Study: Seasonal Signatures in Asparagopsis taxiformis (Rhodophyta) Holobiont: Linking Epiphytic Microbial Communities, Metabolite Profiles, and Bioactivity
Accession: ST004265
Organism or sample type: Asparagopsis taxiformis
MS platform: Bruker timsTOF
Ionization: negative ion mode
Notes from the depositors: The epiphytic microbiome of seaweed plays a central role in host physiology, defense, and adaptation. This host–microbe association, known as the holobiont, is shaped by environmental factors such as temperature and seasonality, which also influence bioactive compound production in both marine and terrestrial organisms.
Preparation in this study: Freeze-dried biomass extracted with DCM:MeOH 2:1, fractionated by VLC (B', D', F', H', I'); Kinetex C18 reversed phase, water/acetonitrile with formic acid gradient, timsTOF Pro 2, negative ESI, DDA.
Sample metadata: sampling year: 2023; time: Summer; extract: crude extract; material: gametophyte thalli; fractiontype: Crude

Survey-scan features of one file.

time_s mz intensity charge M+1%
449 452.2784 2.2e3 - -
449 608.9960 1.7e3 - -
451 457.7417 2.8e3 - -
452 443.1427 1.2e3 - -
453 515.4073 3.1e3 - -
453 144.9651 1.4e3 - -
457 419.1520 1.3e3 - -
459 214.8353 1.5e3 - -
461 126.9219 1.3e3 - -
462 228.8137 1.3e3 - -
463 543.8148 1.9e3 - -
463 240.7925 1.7e3 - -
464 290.7759 1.6e3 - -
465 770.8699 2.9e3 - -
465 242.7907 2.3e3 - -
465 755.3278 1.8e3 - -
466 362.2237 1.9e3 - -
468 609.0147 3.3e3 - -
468 481.3091 2.5e3 - -
469 259.1929 1.4e3 - -
470 471.7570 1.7e3 - -
471 447.1389 1.4e3 - -
472 369.2312 2.7e3 - -
473 580.3633 1.9e3 - -
473 214.8352 1.2e3 - -
484 623.3208 3.0e3 - -
486 485.7728 2.0e3 - -
487 250.1452 3.3e3 - -
487 367.2159 1.5e3 - -
488 803.4444 2.2e3 - -
488 461.3312 2.0e3 - -
490 403.0044 3.5e3 - -
490 863.4643 2.9e3 - -
490 637.3379 2.1e3 - -
492 666.0606 3.4e3 - -
494 405.2807 3.0e3 - -
496 117.9288 2.0e3 - -
501 571.8463 2.0e3 - -
502 302.2208 3.3e3 - -
502 506.3256 2.5e3 - -
